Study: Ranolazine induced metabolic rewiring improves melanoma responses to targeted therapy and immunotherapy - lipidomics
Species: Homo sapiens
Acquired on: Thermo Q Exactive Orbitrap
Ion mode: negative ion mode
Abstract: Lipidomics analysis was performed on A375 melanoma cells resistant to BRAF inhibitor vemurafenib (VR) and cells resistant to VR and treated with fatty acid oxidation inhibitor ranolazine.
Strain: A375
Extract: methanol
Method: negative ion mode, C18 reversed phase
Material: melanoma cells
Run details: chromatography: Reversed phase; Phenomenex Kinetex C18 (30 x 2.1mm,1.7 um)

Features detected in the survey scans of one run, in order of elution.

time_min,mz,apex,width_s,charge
1.95,253.108,9.5e3,11,-
1.95,144.066,8.7e3,5,-
1.95,515.681,8.3e4,3,2
1.95,410.162,2.3e4,4,-
1.95,223.170,1.9e4,7,-
1.95,433.245,1.2e4,4,-
1.95,259.082,1.1e4,13,-
1.96,407.188,2.4e4,3,-
1.96,147.788,1.5e4,3,-
1.96,249.892,9.5e3,6,-
1.96,461.276,8.4e3,7,-
1.97,281.213,4.2e4,18,-
1.97,496.269,2.5e4,6,-
1.97,331.213,1.7e4,8,-
1.97,411.241,1.4e4,9,-
1.97,251.129,1.1e4,8,-
1.97,611.038,3.2e4,3,-
1.97,571.290,2.4e4,4,-
1.97,455.267,1.4e4,11,-
1.97,429.250,1.2e4,4,-
1.97,156.066,1.0e4,19,-
1.97,311.187,9.1e3,3,-
1.98,200.858,7.7e4,69,-
1.98,381.114,1.4e4,3,-
1.98,543.319,9.4e3,2,-
1.99,498.263,4.7e4,5,-
1.99,483.274,1.6e4,6,-
1.99,313.203,1.1e4,6,-
1.99,522.284,1.2e5,7,1
1.99,404.151,1.6e4,6,-
1.99,528.689,1.5e4,2,-
1.99,761.392,1.4e4,2,-
1.99,417.192,1.2e4,3,-
1.99,499.293,1.1e4,4,-
1.99,169.050,1.1e4,23,-
1.99,415.307,1.1e4,9,-
1.99,517.266,1.1e4,3,-
1.99,453.322,9.3e3,5,-
1.99,367.249,8.8e3,4,-
2.00,404.274,1.6e4,22,-
2.00,441.359,1.2e4,5,-
2.00,431.193,1.1e4,3,-
2.00,395.317,9.3e3,5,-
2.00,363.203,9.1e3,3,-
2.00,385.296,1.7e4,36,-
2.00,567.299,1.5e4,9,-
2.00,443.265,1.1e4,7,-
2.00,427.234,1.0e4,5,-
2.00,166.050,8.0e3,4,-
2.01,339.254,2.3e4,25,-
2.01,647.321,1.6e4,5,-
2.01,483.333,1.3e4,11,-
2.01,178.858,1.0e4,28,-
2.01,200.137,9.2e3,8,-
2.02,337.206,1.5e5,3,1
2.02,235.134,1.0e4,6,-
2.03,271.228,1.6e5,28,1
2.03,333.229,1.2e5,4,1
2.03,564.097,5.9e4,3,1
2.03,597.306,5.5e4,6,1
2.03,317.125,1.1e4,22,-
2.04,552.331,1.3e5,7,1
2.04,250.145,9.2e4,4,1
2.04,221.154,2.8e4,9,-
2.04,478.294,1.1e4,2,-
2.04,515.287,1.0e4,6,-
2.05,307.195,7.4e4,5,1
2.05,450.263,3.3e4,8,-
2.05,477.271,1.2e4,37,-
2.05,281.175,1.2e4,18,-
2.05,144.074,1.2e4,4,-
2.05,237.974,1.1e4,4,-
2.05,289.166,1.1e4,6,-
2.06,403.271,6.7e4,20,-
2.07,381.232,8.8e4,3,1
2.07,602.347,4.1e4,6,-
2.07,388.253,4.1e4,3,1
2.07,409.236,4.0e4,3,-
2.07,579.351,2.8e4,8,-
2.07,365.270,1.2e4,10,-
2.07,174.860,1.1e4,3,-
2.07,244.897,1.6e5,48,-
2.07,408.252,2.3e4,3,-
2.07,385.224,1.1e4,5,-
2.07,237.150,1.1e4,5,-
2.07,136.055,1.1e4,2,-
2.08,509.289,6.6e4,6,1
2.08,425.258,6.3e4,3,-
2.08,161.913,5.1e4,95,-
2.08,469.284,3.2e4,3,-
2.08,626.348,3.1e4,5,-
2.08,513.310,2.6e4,3,-
2.08,415.271,2.0e4,14,-
2.08,557.334,2.0e4,5,-
2.08,421.204,1.9e4,2,-
2.08,424.178,1.5e4,2,-
2.08,297.171,1.2e4,3,-
2.08,425.291,1.2e4,21,-
2.08,447.135,1.1e4,7,-
2.09,321.220,3.4e4,8,-
2.09,633.308,1.9e4,3,-
2.09,585.308,1.6e4,2,-
2.09,303.233,1.4e4,45,-
2.09,373.045,1.2e4,5,-
2.09,541.337,1.2e4,5,-
2.09,361.224,1.0e4,7,-
2.10,167.082,1.2e4,16,-
2.10,249.186,5.8e4,3,-
2.10,449.328,1.1e4,2,-
2.10,450.359,1.1e4,2,-
2.10,182.082,1.1e4,18,-
2.10,517.302,9.2e3,7,-
2.10,127.039,8.5e3,7,-
2.11,524.279,1.3e5,6,1
2.11,165.040,1.3e5,3,-
2.11,578.347,8.5e4,7,-
2.11,149.009,8.3e4,4,-
2.11,1395.751,3.3e4,2,3
2.11,435.250,2.8e4,3,-
2.11,235.969,1.7e4,2,-
2.11,483.370,1.4e4,5,-
2.11,499.328,1.0e4,5,-
2.11,615.298,9.7e3,2,-
2.12,314.242,1.5e4,24,-
2.12,419.302,1.4e4,5,-
2.12,459.224,1.3e4,41,-
2.12,253.108,1.3e4,11,-
2.12,166.040,1.2e4,2,-
2.12,313.203,1.2e4,5,-
2.12,387.276,9.9e3,4,-
2.12,305.161,9.6e3,3,-
2.12,299.259,1.7e5,24,1
2.12,417.286,4.5e4,9,-
2.12,524.336,4.2e4,5,1
2.12,401.255,1.4e4,5,-
2.12,183.113,1.2e4,4,-
2.12,157.097,1.2e4,5,-
2.13,281.140,1.3e4,20,-
2.13,451.343,1.3e4,3,-
2.13,291.197,1.1e4,2,-
2.13,266.152,1.0e4,4,-
2.14,476.279,5.4e4,8,-
2.14,371.280,4.7e4,8,-
2.14,351.222,3.8e4,3,-
2.14,373.296,1.6e4,7,-
2.14,181.098,1.2e4,20,-
2.14,453.322,1.1e4,3,-
2.14,269.151,1.1e4,5,-
2.14,209.154,1.1e4,67,-
2.14,566.347,4.3e4,4,1
2.14,329.197,1.9e4,19,-
2.14,152.071,1.3e4,18,-
2.14,174.860,9.4e3,3,-
2.14,144.074,8.8e3,4,-
2.15,283.167,1.8e4,9,-
2.15,169.097,1.2e4,11,-
2.15,169.050,1.1e4,3,-
2.15,427.234,1.0e4,3,-
2.15,231.124,1.0e4,6,-
2.16,321.211,7.7e4,4,1
2.16,429.286,4.4e4,10,1
2.16,628.363,2.7e4,6,-
2.16,540.331,2.0e4,14,-
2.16,473.276,1.3e4,49,-
2.16,237.186,1.2e4,5,-
2.16,151.087,1.2e4,5,-
2.16,355.089,4.3e4,3,-
2.16,429.108,2.3e4,3,-
2.16,422.268,1.9e4,7,-
2.16,138.019,1.8e4,122,-
2.17,395.247,3.1e4,5,-
2.17,381.302,1.3e4,10,-
2.18,313.275,6.4e4,13,1
2.18,439.273,2.3e4,5,-
2.18,353.216,2.2e4,5,-
2.18,571.350,1.8e4,8,-
2.18,328.258,1.2e4,4,-
2.18,337.238,1.0e4,4,-
2.19,457.366,2.8e4,3,-
2.19,379.247,2.8e4,6,-
2.19,604.363,2.3e4,9,-
2.19,464.279,2.1e4,4,-
2.19,441.323,1.8e4,31,-
2.19,483.299,1.4e4,2,-
2.19,401.255,1.3e4,5,-
2.19,179.617,1.2e4,4,-
2.20,372.161,2.1e4,8,-
2.20,729.384,1.8e4,2,-
2.21,480.310,7.7e4,6,1
2.21,275.202,1.9e4,5,-
2.21,309.244,1.8e4,20,-
2.21,373.260,1.5e4,5,-
2.21,557.320,1.3e4,2,-
2.21,357.265,1.0e4,2,-
2.21,359.244,8.8e4,4,-
2.21,409.296,1.8e4,17,-
2.21,405.213,1.4e4,13,-
2.21,483.369,1.4e4,5,-
2.21,193.086,1.2e4,3,-
2.21,329.125,1.1e4,9,-
2.22,517.266,1.5e4,5,-
2.22,636.350,1.3e4,7,-
2.23,390.269,2.9e4,3,-
2.23,502.295,2.7e4,8,-
2.23,219.175,6.6e4,5,-
2.23,637.397,5.5e4,3,1
2.23,750.408,2.2e4,9,-
2.23,365.237,1.7e4,2,-
2.23,747.434,1.6e4,2,-
2.23,847.395,1.4e4,2,-
2.23,311.296,1.4e4,65,-
2.24,452.279,1.4e5,3,1
2.24,345.229,1.3e5,3,1
2.24,687.412,5.3e4,2,1
2.24,321.244,1.8e4,13,-
2.24,621.334,1.4e4,2,-
2.24,525.381,1.2e4,3,-
2.24,662.366,1.1e4,3,-
2.24,180.923,1.1e4,4,-
2.25,411.239,1.8e4,3,-
2.25,209.118,1.6e4,63,-
2.25,242.184,1.2e4,2,-
2.25,506.325,4.0e4,7,1
2.25,617.313,3.3e4,4,-
2.26,520.386,2.0e4,2,-
2.27,510.320,2.1e4,3,-
2.28,437.267,2.8e4,3,-
2.28,618.317,1.8e4,2,-
2.28,283.167,1.7e4,4,-
2.28,372.275,1.3e4,2,-
2.28,375.239,1.1e4,2,-
2.28,251.202,1.7e5,4,1
2.28,538.352,1.1e5,4,1
2.28,299.202,3.2e4,4,-
2.28,435.275,2.8e4,4,-
2.28,373.224,1.5e4,15,-
2.28,148.076,1.5e4,15,-
2.28,449.240,1.3e4,4,-
2.29,492.346,1.8e4,8,-
2.29,317.977,1.4e4,10,-
2.29,153.055,1.4e4,110,-
2.29,168.102,1.4e4,3,-
2.29,464.314,1.3e4,2,-
2.30,235.979,3.9e4,3,-
2.30,397.296,2.2e4,25,-
2.30,426.164,2.0e4,2,-
2.30,325.202,1.9e4,6,-
2.30,403.234,1.7e4,5,-
2.30,347.244,1.3e5,3,1
2.30,540.368,9.1e4,3,-
2.30,198.904,8.7e4,48,-
2.30,427.160,7.1e4,3,1
2.30,401.164,4.5e4,3,-
2.30,337.215,4.2e4,3,-
2.30,255.246,2.1e4,19,-
2.30,149.060,1.6e4,100,-
2.30,483.406,1.5e4,8,-
2.30,523.401,1.3e4,3,-
2.30,371.244,1.3e4,5,-
2.30,413.182,1.2e4,5,-
2.31,311.260,9.8e4,15,1
2.31,528.310,8.6e4,5,1
2.31,461.350,2.9e4,3,-
2.31,455.339,2.4e4,22,-
2.31,585.364,2.4e4,4,-
2.31,469.354,1.8e4,27,-
2.31,333.192,1.7e4,7,-
2.31,467.338,1.6e4,27,-
2.31,525.380,1.5e4,5,-
2.31,415.307,1.5e4,15,-
2.31,411.239,1.4e4,6,-
2.31,285.098,1.3e4,4,-
2.32,275.150,1.7e5,4,1
2.32,481.300,5.5e4,4,-
2.32,129.091,5.2e4,129,-
2.32,568.363,4.5e4,4,1
2.32,489.275,3.0e4,4,-
2.32,313.203,1.6e4,6,-
2.32,373.151,1.5e4,3,-
2.33,443.302,5.5e4,9,-
2.33,459.334,4.2e4,4,-
2.33,429.250,1.6e4,19,-
2.33,431.193,1.5e4,21,-
2.33,423.312,1.4e4,10,-
2.33,261.135,1.3e5,3,-
2.33,323.260,8.2e4,6,1
2.33,412.343,4.5e4,2,-
2.33,258.901,2.3e4,53,-
2.33,259.952,1.9e4,34,-
2.33,529.448,1.8e4,4,-
2.33,295.190,1.5e4,4,-
2.33,242.184,1.3e4,2,-
2.34,309.205,7.2e4,4,-
2.34,247.119,6.1e4,4,-
2.34,370.305,2.4e4,10,-
2.34,240.059,2.0e4,4,-
2.34,355.213,1.2e4,20,-
2.35,277.218,1.3e5,5,1
2.35,566.384,5.6e4,3,1
2.35,564.368,3.5e4,4,-
2.35,428.338,1.7e4,2,-
2.35,339.182,1.3e4,3,-
2.36,671.418,5.6e4,3,1
2.36,466.294,3.5e4,3,-
2.36,160.935,1.6e4,8,-
2.37,395.244,6.7e4,4,1
2.37,329.191,5.2e4,3,1
2.37,734.413,3.1e4,4,1
2.37,594.378,1.8e4,3,-
2.37,169.050,1.3e4,4,-
2.37,233.103,2.6e4,5,-
2.37,349.275,1.4e4,2,-
2.37,177.859,1.1e4,5,-
2.38,463.291,1.9e4,11,-
2.38,552.368,1.6e4,5,-
2.38,599.381,1.4e4,4,-
2.39,708.447,3.2e4,6,-
2.39,517.266,1.2e4,6,-
2.39,457.318,9.9e4,4,1
2.39,543.298,5.6e4,3,1
2.40,387.276,5.2e4,15,-
2.40,461.291,3.1e4,4,-
2.40,328.258,2.1e4,7,-
2.40,501.366,1.7e4,2,-
2.40,197.906,1.6e4,43,-
2.40,290.169,1.5e4,2,-
2.41,1186.183,2.5e4,6,-
2.41,423.276,2.5e4,4,-
2.41,613.397,2.2e4,6,-
2.41,265.217,1.8e4,5,-
2.41,498.391,1.6e4,3,-
2.41,151.039,1.5e4,9,-
2.41,578.347,1.3e4,2,-
2.41,158.089,1.2e4,3,-
2.41,423.312,1.2e4,3,-
2.41,329.125,1.2e4,5,-
2.41,495.406,1.2e4,2,-
2.41,207.139,2.6e4,64,-
2.41,325.079,1.9e4,6,-
2.41,308.008,1.6e4,49,-
2.41,297.207,1.4e4,68,-
2.41,438.370,1.4e4,3,-
2.42,283.244,2.1e4,2,-
2.42,294.135,1.8e4,4,-
2.43,413.291,4.8e4,8,-
2.43,508.341,2.3e4,3,-
2.43,503.127,1.9e4,6,-
2.43,471.224,1.2e4,3,-
2.44,391.306,1.8e4,9,-
2.44,267.124,1.7e4,42,-
2.44,153.055,1.3e4,6,-
2.45,326.279,3.6e4,8,-
2.45,494.362,2.2e4,2,-
2.45,463.328,1.5e5,3,1
2.45,450.299,6.5e4,6,-
2.45,403.307,1.3e4,2,-
2.46,463.306,9.1e4,10,-
2.46,608.394,3.2e4,3,-
2.47,390.313,1.3e5,14,-
2.47,247.892,3.6e4,44,-
2.47,349.275,1.7e4,3,-
2.47,333.192,1.4e4,4,-
2.48,468.290,2.4e4,9,-
2.49,243.953,6.8e4,49,-
2.49,209.949,6.8e4,14,-
2.49,216.880,6.4e4,36,-
2.49,219.875,4.0e4,43,-
2.49,566.383,1.5e5,2,1
2.49,217.878,1.1e5,42,-
2.49,190.859,1.1e5,29,-
2.49,171.885,7.7e4,42,-
2.49,168.002,6.0e4,94,-
2.49,427.233,3.4e4,2,-
2.49,225.926,3.2e4,14,-
2.49,433.208,2.5e4,2,-
2.50,439.307,1.4e5,7,-
2.50,285.098,4.6e4,9,-
2.50,353.270,3.8e4,3,-
2.50,373.224,3.1e4,3,-
2.50,143.990,2.2e4,15,-
2.51,655.422,1.4e5,4,1
2.51,485.349,9.4e4,4,-
2.51,395.353,6.4e4,41,-
2.51,511.437,6.4e4,9,-
2.51,165.836,6.2e4,23,-
2.51,239.092,4.7e4,4,-
2.51,269.176,4.4e4,4,-
2.51,550.283,3.0e4,2,-
2.51,281.140,2.7e4,6,-
2.51,151.075,2.2e4,17,-
2.52,158.938,1.5e5,26,-
2.52,609.510,1.4e5,6,1
2.52,388.486,1.0e5,2,-
2.52,183.102,6.3e4,6,-
2.52,504.151,5.8e4,5,-
2.52,255.124,5.8e4,8,-
2.52,326.188,5.8e4,3,-
2.52,259.082,5.3e4,29,-
2.52,409.332,5.2e4,4,-
2.52,385.259,4.4e4,7,-
